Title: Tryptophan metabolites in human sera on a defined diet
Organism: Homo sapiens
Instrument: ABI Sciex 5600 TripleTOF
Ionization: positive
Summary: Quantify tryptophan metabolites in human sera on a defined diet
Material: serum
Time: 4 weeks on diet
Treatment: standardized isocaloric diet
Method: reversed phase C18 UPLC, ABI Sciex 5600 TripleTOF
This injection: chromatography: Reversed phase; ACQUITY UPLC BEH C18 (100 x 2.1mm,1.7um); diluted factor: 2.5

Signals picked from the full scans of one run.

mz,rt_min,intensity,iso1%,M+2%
485.293,11.50,3.5e3,22,-
311.181,11.50,2.4e3,-,-
441.262,11.54,6.5e3,23,5
401.263,11.54,2.9e3,22,14
445.295,11.54,1.6e3,24,-
240.222,11.58,4.6e3,-,-
356.320,11.58,4.0e3,24,-
329.269,11.58,2.5e3,-,-
336.289,11.58,1.7e3,-,-
369.322,11.58,1.2e3,-,-
296.291,11.58,1.0e3,-,-
375.304,11.62,8.5e3,26,-
353.320,11.62,4.5e3,29,-
158.169,11.62,1.9e3,-,-
469.296,11.62,1.3e3,-,-
429.299,11.62,1.2e3,-,-
228.220,11.69,1.3e4,13,-
250.204,11.69,1.1e4,16,-
211.191,11.69,2.1e3,-,-
193.178,11.69,1.6e3,15,-
268.218,11.69,1.2e3,14,-
310.272,11.69,1.2e3,-,-
441.297,11.69,1.1e3,22,-
229.168,11.73,4.6e3,-,-
333.265,11.73,1.2e3,-,-
251.152,11.73,1.0e3,-,-
355.248,11.77,6.9e4,21,3
315.251,11.77,5.6e4,18,2
378.328,11.77,2.4e3,21,-
257.202,11.77,1.7e3,15,-
386.183,11.77,1.5e3,-,-
371.226,11.77,1.2e3,-,-
336.289,11.81,1.9e3,-,-
292.220,11.81,1.6e3,-,-
369.230,11.81,1.4e3,-,-
296.291,11.81,1.4e3,-,-
194.135,11.81,9.8e2,-,-
429.298,11.85,3.8e3,-,-
145.135,11.85,3.1e3,-,-
411.286,11.85,2.1e3,-,-
257.099,11.85,1.5e3,-,-
311.217,11.92,2.1e4,22,-
271.219,11.92,1.4e4,23,-
383.247,11.92,2.9e3,18,-
411.247,11.92,2.8e3,-,-
479.248,11.92,1.4e3,-,-
343.250,11.92,1.1e3,-,-
255.187,12.00,4.1e3,-,-
299.173,12.00,1.7e3,33,-
211.155,12.00,1.6e3,-,-
251.153,12.00,1.1e3,-,-
455.279,12.04,7.8e3,37,13
415.281,12.04,3.8e3,24,-
336.289,12.04,2.0e3,22,-
281.203,12.04,1.0e3,-,-
338.231,12.08,1.6e3,-,-
358.337,12.08,1.5e3,-,-
227.188,12.08,1.0e3,-,-
271.220,12.11,2.8e3,-,-
257.203,12.15,3.6e3,-,-
309.166,12.15,1.8e3,-,-
441.297,12.15,1.2e3,-,-
370.338,12.19,1.3e4,-,-
276.224,12.19,8.3e3,-,-
254.238,12.19,5.2e3,-,-
334.273,12.19,2.4e3,-,-
394.339,12.19,1.9e3,-,-
455.317,12.19,1.4e3,-,-
392.328,12.19,1.2e3,-,-
415.315,12.19,1.1e3,-,-
352.286,12.19,9.9e2,-,-
443.316,12.23,1.9e4,25,-
483.313,12.23,1.5e4,31,5
425.302,12.23,5.7e3,-,-
245.104,12.23,2.9e3,-,-
462.333,12.23,1.7e3,-,-
149.037,12.23,1.7e3,-,-
281.204,12.23,1.7e3,-,-
389.322,12.27,9.4e3,-,-
367.337,12.27,6.5e3,-,-
390.325,12.27,5.5e3,-,-
368.341,12.27,2.8e3,-,-
403.314,12.27,1.5e3,-,-
447.344,12.27,1.2e3,40,-
297.200,12.27,1.1e3,-,-
54.012,12.31,1.4e4,-,-
331.228,12.31,4.7e3,-,-
350.294,12.31,1.3e3,28,-
435.370,12.31,1.2e3,-,-
254.238,12.34,8.9e3,22,4
294.236,12.34,6.4e3,-,-
272.251,12.34,5.5e3,-,-
397.266,12.34,2.8e3,24,-
357.267,12.34,1.7e3,-,-
437.266,12.38,2.3e3,27,-
229.168,12.42,1.7e4,-,-
425.264,12.42,3.9e3,-,-
251.153,12.42,2.8e3,-,-
369.267,12.46,1.7e4,25,5
329.269,12.46,8.4e3,23,-
385.266,12.46,1.7e3,25,-
237.173,12.46,1.4e3,-,-
253.168,12.46,1.3e3,-,-
429.298,12.54,1.2e4,22,4
469.296,12.54,1.1e4,21,5
242.237,12.54,4.3e3,-,-
409.315,12.54,3.3e3,-,-
264.222,12.54,3.3e3,-,-
273.250,12.54,1.7e3,-,-
389.297,12.54,1.3e3,-,-
411.285,12.54,1.2e3,-,-
457.333,12.54,1.1e3,32,-
325.234,12.57,1.6e4,-,-
285.237,12.57,1.5e4,-,-
303.249,12.57,9.6e3,-,-
414.348,12.57,5.0e3,-,-
432.360,12.57,4.8e3,-,-
472.358,12.57,2.1e3,-,-
483.352,12.57,1.5e3,-,-
281.203,12.57,1.4e3,-,-
357.322,12.61,2.5e3,-,-
294.275,12.61,1.3e3,-,-
342.317,12.65,6.5e3,46,-
287.179,12.65,5.4e3,-,-
381.270,12.65,2.5e3,-,-
381.355,12.65,1.6e3,31,-
277.210,12.65,1.4e3,-,-
122.107,12.65,1.3e3,-,-
225.172,12.65,1.2e3,-,-
309.200,12.65,1.1e3,-,-
339.216,12.69,2.2e4,-,-
299.218,12.69,1.0e4,-,-
257.202,12.69,4.7e3,15,-
403.339,12.69,2.6e3,-,-
251.154,12.73,9.3e3,-,-
450.373,12.73,4.8e3,-,-
487.349,12.73,1.2e3,-,-
483.313,12.77,1.4e4,25,5
443.315,12.77,1.2e4,25,6
378.284,12.77,9.9e3,23,4
311.217,12.77,9.8e3,17,-
229.167,12.77,9.6e3,-,-
417.296,12.77,7.8e3,23,-
411.284,12.77,3.2e3,-,-
371.285,12.77,2.4e3,-,-
461.329,12.77,2.0e3,40,-
451.281,12.77,1.8e3,-,-
271.219,12.77,1.7e3,16,-
478.355,12.77,1.5e3,33,19
389.304,12.77,1.3e3,-,-
286.175,12.80,1.3e4,-,-
308.160,12.80,4.6e3,-,-
241.205,12.80,1.3e3,-,-
383.283,12.84,8.6e4,-,-
257.202,12.84,4.4e3,16,-
406.363,12.84,4.2e3,-,-
268.256,12.84,2.2e3,-,-
463.287,12.88,2.8e4,-,-
424.392,12.88,3.1e3,-,-
423.333,12.92,4.2e3,28,-
356.393,12.92,2.6e3,23,-
461.362,12.92,1.3e3,-,-
184.092,12.92,9.7e2,-,-
395.372,12.96,3.0e3,-,-
457.333,13.03,2.4e4,29,6
400.388,13.03,2.3e4,-,-
339.252,13.03,1.1e4,23,-
256.255,13.03,8.3e3,18,-
299.255,13.03,7.5e3,-,-
278.240,13.03,5.0e3,-,-
267.186,13.03,3.9e3,-,-
317.267,13.03,3.6e3,-,-
465.301,13.03,3.1e3,-,-
338.304,13.03,2.5e3,-,-
298.307,13.03,2.1e3,-,-
195.157,13.03,1.4e3,-,-
171.118,13.03,1.1e3,-,-
497.330,13.07,2.8e4,29,6
415.258,13.07,1.6e4,-,-
437.244,13.07,1.2e4,-,-
475.346,13.07,4.6e3,-,-
492.374,13.07,3.2e3,-,-
425.301,13.11,3.4e3,26,8
336.289,13.11,2.9e3,-,-
195.121,13.11,2.2e3,13,-
413.315,13.11,2.1e3,30,-
167.086,13.11,1.6e3,12,-
314.304,13.11,1.5e3,23,-
296.291,13.11,1.5e3,25,-
426.407,13.15,2.3e4,26,-
186.204,13.15,3.6e3,-,-
385.303,13.15,2.1e3,-,-
254.275,13.15,1.1e3,-,-
423.284,13.15,1.0e3,-,-
353.233,13.19,1.7e3,-,-
325.235,13.23,2.0e3,-,-
243.185,13.23,1.7e3,-,-
381.278,13.23,1.2e3,-,-
397.302,13.26,1.3e4,23,-
357.305,13.26,5.4e3,26,-
